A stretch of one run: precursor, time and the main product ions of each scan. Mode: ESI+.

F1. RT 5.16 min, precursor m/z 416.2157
m/z:
107.086; 111.045; 119.085; 120.089; 129.052; 135.080; 160.116; 200.151; 264.156; 281.139; 380.753; 391.139; 396.334; 416.214
RA:
27; 31; 999; 126; 31; 137; 21; 20; 21; 47; 24; 22; 23; 22

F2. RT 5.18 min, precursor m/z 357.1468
m/z:
129.071; 131.052; 135.116; 141.979; 179.115; 188.084; 201.119; 227.177; 243.211; 259.094; 280.861; 314.148; 315.176; 331.145; 332.199; 333.189; 341.248; 355.243; 357.146
RA:
79; 93; 110; 90; 72; 72; 65; 62; 65; 93; 55; 93; 76; 69; 121; 65; 55; 148; 999

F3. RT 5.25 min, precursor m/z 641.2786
m/z:
89.060; 118.071; 119.076; 131.089; 133.100; 138.097; 145.098; 157.095; 173.120; 175.152; 197.128; 199.147; 200.150; 213.861; 229.079; 241.197; 259.171; 260.174; 304.691; 327.669; 337.212; 369.218; 387.051; 405.164; 459.236; 462.227; 519.260; 521.233; 522.235; 579.280; 581.269; 583.275; 625.345; 639.294; 639.404; 641.277
RA:
53; 53; 44; 56; 46; 56; 102; 89; 43; 76; 48; 378; 66; 57; 48; 44; 150; 59; 49; 49; 46; 48; 92; 71; 92; 51; 113; 72; 102; 53; 205; 71; 49; 432; 46; 999

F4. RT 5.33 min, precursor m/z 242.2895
m/z:
85.102; 142.155; 178.923; 202.215; 217.060; 223.107; 225.151
RA:
999; 639; 439; 579; 460; 519; 679

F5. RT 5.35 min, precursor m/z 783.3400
m/z:
164.159; 167.092; 191.117; 197.133; 235.908; 241.202; 247.184; 269.104; 281.196; 282.185; 305.135; 309.188; 323.204; 349.178; 355.226; 357.279; 358.289; 413.144; 413.253; 423.139; 437.051; 438.183; 448.121; 449.257; 455.310; 585.316; 588.977; 604.271; 663.317; 719.267; 720.270; 723.331; 725.404; 779.389; 781.315; 783.347
RA:
123; 78; 92; 78; 95; 87; 101; 92; 84; 213; 101; 104; 90; 76; 81; 613; 90; 84; 73; 78; 92; 87; 78; 106; 78; 76; 118; 81; 123; 109; 78; 305; 98; 90; 95; 999

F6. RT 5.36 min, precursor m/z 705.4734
m/z:
93.067; 119.090; 133.100; 147.114; 159.113; 163.153; 175.112; 183.119; 189.124; 191.176; 211.158; 215.191; 221.154; 243.217; 247.172; 249.133; 249.184; 255.172; 261.183; 262.173; 313.186; 339.268; 340.282; 341.275; 350.176; 355.270; 357.151; 357.277; 358.286; 371.166; 373.271; 376.291; 409.210; 415.270; 551.291; 702.911
RA:
37; 82; 39; 52; 45; 46; 75; 37; 39; 37; 39; 46; 69; 40; 75; 40; 66; 45; 81; 39; 40; 75; 69; 51; 40; 37; 136; 999; 215; 66; 51; 45; 51; 50; 40; 40

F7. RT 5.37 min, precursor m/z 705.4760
m/z:
117.037; 121.103; 163.147; 171.114; 175.152; 176.162; 183.123; 211.155; 225.160; 226.168; 229.199; 231.089; 232.112; 235.173; 243.215; 273.142; 295.006; 333.204; 337.241; 338.162; 338.268; 355.265; 356.268; 357.154; 357.279; 358.284; 359.280; 371.167; 373.274; 374.274; 375.297; 458.212; 473.317; 502.250; 655.326; 701.389
RA:
45; 58; 95; 43; 66; 66; 53; 49; 63; 50; 52; 49; 65; 124; 87; 43; 43; 46; 63; 48; 66; 219; 150; 66; 999; 309; 52; 46; 303; 88; 159; 45; 52; 49; 53; 61

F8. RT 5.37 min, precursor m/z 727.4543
m/z:
89.057; 137.098; 173.132; 177.120; 229.815; 285.184; 297.141; 303.140; 338.206; 339.269; 376.288; 397.992; 407.169; 410.219; 413.188; 413.267; 414.269; 415.282; 416.281; 416.380; 424.946; 433.290; 434.311; 545.289; 549.437; 620.666; 659.458; 665.324; 667.278; 667.396; 678.405; 679.273; 708.363; 723.464; 725.335; 725.418
RA:
45; 73; 45; 50; 54; 82; 68; 63; 45; 45; 54; 55; 48; 50; 52; 652; 260; 999; 308; 48; 66; 183; 61; 97; 48; 59; 57; 66; 47; 57; 54; 95; 48; 61; 240; 88

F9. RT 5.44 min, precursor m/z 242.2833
m/z:
85.102; 95.084; 107.086; 145.102; 194.939; 200.203; 211.857; 242.281
RA:
100; 62; 40; 62; 60; 74; 34; 999

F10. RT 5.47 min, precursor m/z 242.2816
m/z:
85.101; 172.019; 242.285
RA:
55; 55; 999

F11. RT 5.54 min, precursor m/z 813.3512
m/z:
87.041; 133.099; 140.077; 167.078; 169.097; 181.100; 183.112; 195.113; 221.130; 233.123; 251.177; 311.198; 371.231; 419.181; 451.223; 462.322; 464.081; 481.365; 484.255; 517.294; 555.325; 569.317; 574.199; 624.194; 633.281; 693.315; 751.310; 751.358; 753.328; 754.305; 756.713; 760.336; 810.361; 811.324; 811.372; 813.353
RA:
62; 100; 57; 77; 92; 134; 85; 60; 92; 68; 168; 181; 143; 68; 96; 64; 68; 79; 77; 57; 66; 113; 85; 70; 79; 275; 68; 104; 388; 81; 77; 70; 153; 87; 256; 999

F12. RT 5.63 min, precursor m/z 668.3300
m/z:
122.017; 133.084; 146.091; 167.088; 183.120; 207.013; 243.149; 255.175; 287.208; 301.287; 313.256; 319.185; 320.132; 321.220; 327.205; 341.209; 360.248; 366.227; 427.242; 445.219; 487.278; 527.145; 547.293; 548.295; 549.276; 588.303; 607.305; 608.324; 609.287; 610.291; 625.879; 640.043; 657.859; 665.373; 666.486; 668.336
RA:
121; 167; 125; 125; 117; 121; 235; 117; 189; 117; 148; 117; 125; 167; 329; 151; 201; 151; 148; 117; 231; 170; 254; 186; 250; 144; 564; 201; 999; 401; 125; 129; 121; 140; 140; 734

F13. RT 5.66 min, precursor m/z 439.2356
m/z:
94.073; 95.084; 107.087; 129.071; 133.103; 137.097; 149.020; 161.097; 165.090; 177.119; 177.166; 178.166; 195.177; 199.170; 223.169; 228.059; 229.213; 235.206; 273.134; 317.209; 319.193; 319.223; 320.194; 352.252; 360.290; 377.230; 379.172; 379.208; 379.418; 413.163; 416.154; 417.695; 433.154; 434.202; 437.251; 439.232
RA:
34; 37; 47; 56; 47; 32; 45; 32; 35; 35; 175; 48; 34; 41; 34; 44; 38; 37; 59; 104; 86; 37; 72; 39; 41; 72; 34; 215; 60; 37; 38; 44; 39; 34; 309; 999

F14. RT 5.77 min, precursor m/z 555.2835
m/z:
87.044; 95.087; 107.091; 131.085; 132.841; 162.097; 165.104; 167.070; 172.998; 177.110; 177.159; 191.114; 217.202; 221.753; 317.208; 340.183; 343.197; 353.158; 353.214; 386.187; 415.265; 419.236; 433.233; 435.228; 438.164; 455.202; 495.260; 496.276; 497.242; 521.396; 523.277; 537.920; 548.627; 553.349; 553.625; 555.278
RA:
90; 73; 123; 117; 70; 83; 83; 97; 97; 83; 90; 107; 93; 113; 87; 127; 110; 77; 123; 100; 73; 93; 107; 87; 73; 73; 107; 137; 87; 123; 73; 93; 83; 113; 120; 999

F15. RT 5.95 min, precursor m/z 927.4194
m/z:
145.100; 151.065; 181.108; 189.164; 192.092; 255.242; 309.185; 323.203; 503.323; 507.307; 566.324; 567.328; 602.209; 615.357; 672.893; 687.343; 688.341; 745.364; 780.372; 782.438; 782.492; 807.372; 808.537; 826.541; 831.434; 848.361; 865.417; 867.408; 868.407; 868.474; 923.022; 923.412; 923.504; 925.338; 925.443; 927.416
RA:
71; 67; 74; 71; 67; 67; 81; 69; 64; 105; 74; 147; 76; 71; 76; 67; 93; 74; 90; 64; 81; 78; 93; 90; 64; 67; 128; 250; 169; 90; 76; 78; 97; 126; 999; 923

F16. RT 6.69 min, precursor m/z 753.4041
m/z:
102.069; 133.085; 183.117; 209.134; 217.194; 230.159; 262.068; 303.881; 391.262; 453.295; 512.358; 513.238; 513.313; 514.324; 571.357; 572.355; 573.293; 573.347; 574.342; 581.040; 594.491; 631.380; 633.358; 634.367; 635.428; 660.056; 691.404; 692.396; 693.284; 693.386; 694.388; 750.405; 750.486; 751.420; 751.513; 753.402
RA:
30; 76; 28; 40; 42; 29; 36; 38; 32; 59; 29; 29; 78; 60; 40; 44; 33; 50; 47; 36; 36; 50; 87; 99; 30; 28; 59; 45; 28; 196; 115; 28; 59; 219; 210; 999

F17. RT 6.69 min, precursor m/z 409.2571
m/z:
86.097; 124.121; 147.102; 150.952; 157.066; 165.132; 201.164; 245.984; 256.144; 271.160; 289.206; 295.149; 318.041; 347.650; 349.238; 373.717; 375.192; 380.296; 393.353; 394.333; 403.496; 407.261; 409.256
RA:
72; 43; 27; 42; 39; 39; 31; 46; 31; 30; 61; 66; 25; 42; 158; 30; 27; 25; 33; 52; 33; 43; 999

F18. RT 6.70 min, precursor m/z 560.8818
m/z:
89.060; 107.079; 127.151; 131.072; 133.086; 135.119; 137.131; 146.095; 149.135; 177.114; 188.103; 210.115; 221.138; 232.129; 259.240; 276.160; 295.692; 301.219; 309.171; 319.263; 323.728; 330.229; 368.127; 379.286; 439.305; 499.332; 530.341; 549.890; 552.364; 552.875; 553.370; 557.988; 558.408; 558.910; 559.380; 560.879
RA:
999; 130; 169; 121; 423; 206; 124; 274; 116; 395; 212; 183; 189; 215; 209; 133; 124; 172; 124; 186; 169; 155; 124; 392; 133; 113; 113; 234; 494; 390; 217; 107; 119; 175; 166; 714

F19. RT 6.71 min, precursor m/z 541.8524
m/z:
89.059; 97.107; 133.089; 144.086; 166.092; 168.106; 177.113; 183.214; 188.105; 201.113; 221.227; 235.121; 237.187; 239.153; 287.153; 289.164; 301.192; 301.214; 333.169; 335.257; 345.754; 377.208; 385.224; 407.208; 411.161; 439.252; 440.253; 481.893; 523.403; 530.351; 530.864; 538.879; 539.373; 539.864; 541.849
RA:
316; 58; 292; 82; 82; 110; 337; 52; 103; 55; 60; 53; 55; 52; 61; 92; 53; 52; 65; 71; 81; 65; 69; 98; 55; 155; 77; 57; 63; 173; 160; 210; 189; 97; 999

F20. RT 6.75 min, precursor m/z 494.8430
m/z:
85.100; 87.043; 89.059; 122.067; 133.086; 134.090; 166.091; 177.114; 183.213; 188.104; 199.128; 210.115; 221.136; 232.132; 254.145; 279.202; 351.706; 375.249; 377.209; 392.756; 395.225; 395.729; 396.234; 435.268; 483.856; 484.354; 486.328; 486.833; 487.335; 493.314
RA:
270; 113; 999; 93; 902; 100; 181; 406; 198; 212; 109; 195; 212; 129; 156; 100; 103; 188; 113; 110; 360; 125; 91; 458; 165; 91; 676; 241; 90; 401

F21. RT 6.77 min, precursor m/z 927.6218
m/z:
117.093; 159.120; 173.138; 187.148; 200.089; 385.046; 504.359; 505.334; 506.327; 563.378; 565.334; 625.380; 627.375; 683.423; 684.419; 685.389; 686.407; 745.424; 746.410; 805.428; 806.421; 847.873; 865.458; 866.474; 867.455; 891.359; 919.100; 923.499; 923.662; 924.372; 924.501; 924.662; 925.482; 925.672; 925.908; 927.626
RA:
9; 13; 14; 12; 9; 9; 10; 13; 11; 16; 10; 35; 11; 11; 17; 20; 11; 26; 14; 24; 15; 9; 53; 33; 16; 9; 15; 35; 84; 9; 42; 52; 314; 17; 12; 999

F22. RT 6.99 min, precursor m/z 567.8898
m/z:
80.054; 85.103; 89.058; 102.069; 107.072; 133.085; 166.090; 177.113; 188.155; 201.112; 215.089; 233.142; 254.141; 337.214; 374.272; 427.303; 458.790; 461.279; 461.770; 539.406; 548.898; 556.900; 559.377; 559.878; 560.386; 565.332; 565.409; 566.340; 566.374; 567.891
RA:
90; 128; 220; 85; 162; 363; 223; 317; 126; 119; 87; 94; 92; 90; 104; 85; 109; 104; 85; 111; 126; 179; 709; 341; 266; 148; 111; 119; 150; 999

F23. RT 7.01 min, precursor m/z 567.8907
m/z:
85.026; 89.060; 119.088; 133.086; 149.109; 188.106; 210.113; 232.127; 259.173; 276.162; 285.274; 297.228; 297.678; 305.740; 331.253; 373.327; 421.234; 443.300; 461.217; 461.268; 461.761; 469.031; 557.401; 557.902; 559.381; 559.872; 560.385; 565.358; 565.405; 567.895
RA:
132; 944; 209; 366; 143; 249; 139; 143; 121; 209; 150; 132; 124; 121; 135; 183; 179; 135; 132; 344; 230; 157; 271; 150; 831; 329; 201; 146; 183; 999

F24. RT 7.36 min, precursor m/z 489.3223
m/z:
83.087; 89.061; 91.077; 102.066; 111.074; 133.085; 134.086; 155.100; 165.166; 166.091; 168.109; 175.095; 177.113; 188.109; 199.127; 217.107; 232.130; 243.150; 283.264; 298.165; 312.310; 315.236; 373.211; 373.716; 377.209; 381.765; 399.272; 469.336; 486.853; 487.360; 489.323
RA:
28; 152; 31; 69; 31; 166; 29; 173; 30; 116; 44; 47; 98; 63; 67; 28; 97; 44; 167; 34; 31; 32; 32; 32; 36; 38; 37; 29; 41; 67; 999

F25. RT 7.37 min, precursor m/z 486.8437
m/z:
89.059; 95.092; 113.057; 117.088; 133.085; 158.066; 166.093; 175.095; 188.103; 210.113; 221.134; 233.129; 299.293; 315.237; 337.746; 337.940; 373.211; 378.232; 419.238; 439.331; 452.551; 463.253; 478.334; 485.343
RA:
999; 198; 147; 281; 391; 221; 147; 189; 244; 759; 147; 152; 221; 157; 166; 221; 350; 170; 189; 175; 147; 258; 667; 364

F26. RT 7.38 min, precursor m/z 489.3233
m/z:
87.042; 89.061; 95.085; 133.085; 134.089; 135.118; 144.080; 161.121; 166.088; 175.150; 177.110; 188.109; 210.120; 211.238; 221.136; 232.128; 254.136; 281.220; 283.260; 297.251; 298.168; 373.212; 373.725; 374.215; 478.336; 478.829; 481.294; 486.304; 487.315; 487.357; 489.322
RA:
59; 164; 20; 185; 40; 21; 30; 22; 63; 32; 103; 44; 40; 32; 37; 20; 22; 20; 28; 19; 42; 35; 73; 42; 93; 50; 46; 19; 42; 54; 999

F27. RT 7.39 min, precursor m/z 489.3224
m/z:
85.102; 89.058; 102.066; 117.088; 133.089; 141.154; 144.078; 155.100; 166.095; 177.113; 197.113; 210.121; 232.107; 232.127; 238.226; 254.153; 261.134; 269.798; 300.303; 310.323; 316.248; 337.247; 367.757; 373.212; 377.219; 396.251; 411.289; 432.406; 454.389; 465.839; 477.348; 478.317; 479.338; 486.351; 487.327; 489.327
RA:
76; 357; 90; 87; 128; 103; 112; 106; 122; 93; 136; 199; 101; 87; 87; 76; 87; 98; 87; 240; 84; 71; 133; 174; 79; 73; 68; 82; 125; 90; 106; 171; 84; 73; 223; 999

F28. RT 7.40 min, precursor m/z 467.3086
m/z:
85.098; 89.059; 115.078; 133.087; 144.080; 147.085; 166.091; 177.112; 188.070; 188.102; 199.123; 212.246; 224.169; 232.132; 233.177; 254.144; 283.269; 305.012; 351.204; 351.691; 351.712; 377.226; 381.769; 385.263; 449.262; 449.382; 456.329; 456.841; 465.363; 465.387; 467.312
RA:
20; 109; 25; 69; 75; 32; 54; 53; 34; 44; 20; 25; 25; 59; 23; 28; 32; 21; 82; 28; 33; 37; 24; 25; 20; 20; 39; 53; 20; 25; 999

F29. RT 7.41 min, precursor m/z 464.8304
m/z:
89.060; 109.102; 115.076; 131.070; 133.086; 152.102; 155.102; 157.124; 183.086; 185.162; 207.036; 232.129; 243.124; 253.180; 255.149; 267.145; 269.217; 283.261; 299.092; 299.251; 300.062; 302.028; 319.257; 337.247; 340.216; 351.202; 351.697; 359.861; 367.188; 401.014; 427.362; 456.307; 456.341; 456.825; 463.318; 464.824
RA:
746; 417; 253; 443; 544; 303; 480; 329; 531; 519; 468; 291; 266; 253; 291; 392; 329; 341; 468; 291; 303; 278; 291; 341; 291; 999; 303; 291; 392; 266; 999; 696; 506; 430; 329; 266

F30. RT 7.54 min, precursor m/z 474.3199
m/z:
89.060; 109.060; 109.105; 111.117; 133.086; 140.111; 166.085; 172.106; 175.144; 177.113; 194.123; 209.152; 231.041; 233.261; 244.178; 255.208; 257.272; 261.170; 283.211; 283.261; 287.198; 292.180; 299.259; 303.139; 315.228; 351.211; 380.937; 381.358; 446.777; 453.317; 471.324; 471.371; 471.843; 472.331; 472.419; 474.322
RA:
68; 35; 41; 31; 35; 54; 32; 47; 31; 38; 31; 38; 40; 37; 32; 46; 54; 40; 43; 999; 34; 46; 38; 66; 57; 31; 40; 37; 34; 32; 134; 288; 69; 140; 50; 265

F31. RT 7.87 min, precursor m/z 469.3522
m/z:
82.072; 89.060; 98.982; 117.083; 131.068; 135.116; 150.131; 151.110; 175.149; 184.129; 204.180; 221.142; 231.205; 245.186; 268.864; 290.124; 311.294; 312.301; 342.279; 349.319; 410.347; 421.299; 431.404; 446.300; 462.967; 466.275; 466.545; 467.309; 467.335; 469.348
RA:
49; 56; 40; 39; 29; 21; 29; 32; 35; 35; 31; 44; 41; 28; 29; 33; 23; 23; 25; 33; 27; 35; 28; 37; 29; 29; 27; 44; 44; 999

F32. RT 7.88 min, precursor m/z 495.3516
m/z:
81.070; 87.043; 89.059; 131.068; 133.086; 134.087; 142.094; 146.093; 177.113; 221.142; 222.192; 229.066; 239.151; 283.257; 298.280; 301.233; 309.868; 311.295; 312.298; 313.307; 327.204; 493.334
RA:
22; 24; 161; 63; 279; 38; 35; 31; 132; 64; 21; 26; 40; 22; 24; 23; 24; 999; 186; 27; 22; 49

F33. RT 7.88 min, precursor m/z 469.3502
m/z:
93.067; 123.120; 126.022; 129.069; 134.085; 135.120; 199.094; 210.133; 217.199; 221.138; 229.219; 231.120; 243.990; 283.261; 311.288; 335.222; 350.306; 375.243; 384.747; 389.318; 409.341; 413.399; 417.217; 421.341; 422.354; 425.285; 450.372; 450.404; 466.326; 466.546; 466.865; 467.294; 467.337; 467.402; 467.532; 469.351
RA:
28; 19; 22; 30; 26; 26; 17; 19; 17; 18; 22; 32; 32; 24; 32; 17; 21; 18; 18; 18; 19; 31; 26; 21; 24; 20; 20; 18; 49; 35; 17; 32; 31; 17; 32; 999

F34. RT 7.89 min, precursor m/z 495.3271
m/z:
81.070; 89.058; 90.064; 97.100; 116.081; 117.093; 124.082; 133.086; 134.087; 137.025; 144.080; 168.115; 175.096; 177.111; 178.121; 199.128; 221.141; 311.243; 311.294; 312.301; 313.300; 317.325; 333.177; 441.411; 484.833; 493.333; 495.321
RA:
20; 164; 30; 18; 18; 28; 70; 164; 22; 20; 18; 18; 39; 93; 27; 32; 26; 20; 862; 193; 37; 18; 22; 18; 20; 36; 999

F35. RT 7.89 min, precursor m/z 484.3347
m/z:
81.069; 85.103; 89.061; 95.084; 98.120; 109.102; 115.076; 117.086; 119.086; 133.082; 145.083; 165.166; 166.084; 177.112; 185.068; 187.777; 188.102; 210.116; 234.186; 243.177; 257.248; 267.269; 275.275; 311.295; 312.295; 337.997; 369.269; 371.245; 399.279; 421.227; 438.372; 481.306; 481.551; 482.315; 482.349
RA:
44; 44; 123; 81; 92; 34; 33; 38; 34; 36; 47; 38; 59; 95; 36; 43; 92; 75; 30; 43; 34; 110; 38; 999; 132; 49; 41; 31; 30; 37; 33; 34; 31; 33; 151

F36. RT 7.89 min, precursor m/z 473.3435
m/z:
81.073; 85.101; 87.043; 89.061; 90.065; 97.088; 98.983; 117.089; 123.117; 133.085; 135.113; 149.139; 151.158; 157.100; 173.133; 175.099; 177.112; 183.211; 195.134; 199.127; 206.203; 231.210; 233.166; 234.148; 243.155; 306.317; 311.297; 311.369; 312.293; 313.298; 327.193; 354.208; 363.181; 413.380; 470.347; 471.341
RA:
49; 44; 124; 161; 56; 49; 49; 85; 44; 375; 80; 48; 39; 39; 46; 37; 190; 53; 42; 71; 51; 48; 70; 58; 68; 39; 999; 87; 292; 71; 41; 37; 58; 37; 97; 263

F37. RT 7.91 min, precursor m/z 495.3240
m/z:
80.052; 85.099; 87.043; 89.060; 98.986; 123.115; 131.070; 133.087; 146.111; 155.100; 173.144; 177.113; 192.185; 198.125; 221.161; 242.286; 243.148; 250.185; 257.246; 267.270; 272.699; 286.798; 311.297; 312.297; 327.197; 362.239; 399.282; 459.271; 473.758; 485.335; 495.323
RA:
17; 18; 11; 51; 13; 15; 28; 76; 15; 16; 15; 66; 12; 14; 12; 12; 12; 13; 12; 35; 11; 11; 459; 125; 18; 11; 13; 18; 13; 11; 999

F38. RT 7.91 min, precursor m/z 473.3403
m/z:
79.053; 81.072; 89.060; 101.095; 109.102; 115.056; 115.109; 117.097; 120.080; 124.085; 124.117; 133.085; 155.099; 168.112; 175.093; 177.106; 181.203; 194.197; 215.032; 221.143; 231.203; 251.042; 270.176; 293.250; 302.083; 310.202; 311.296; 312.298; 313.307; 327.201; 340.212; 340.717; 395.105; 419.240; 439.252; 471.326
RA:
39; 38; 229; 33; 34; 34; 61; 43; 33; 38; 37; 166; 42; 33; 31; 83; 36; 35; 30; 59; 76; 34; 30; 31; 46; 36; 999; 195; 52; 53; 30; 43; 49; 40; 34; 75

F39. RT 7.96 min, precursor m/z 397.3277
m/z:
133.099; 135.103; 136.121; 157.098; 213.164; 304.299; 379.324; 381.334; 395.350; 397.332
RA:
50; 58; 71; 71; 81; 63; 61; 53; 146; 999

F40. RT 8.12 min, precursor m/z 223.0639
m/z:
97.102; 119.049; 142.957; 149.127; 156.982; 159.959; 162.973; 165.969; 179.004; 180.965; 192.978; 200.973; 205.202; 207.025; 208.031; 209.013; 210.006; 223.060
RA:
196; 307; 131; 202; 464; 196; 144; 111; 176; 150; 118; 868; 235; 300; 255; 366; 163; 999

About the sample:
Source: Homo sapiens
MS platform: maXis
Study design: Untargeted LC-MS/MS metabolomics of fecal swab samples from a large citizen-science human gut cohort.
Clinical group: healthy
Extract: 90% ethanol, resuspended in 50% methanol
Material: feces
Study: AmericanGut3K dataset
Repository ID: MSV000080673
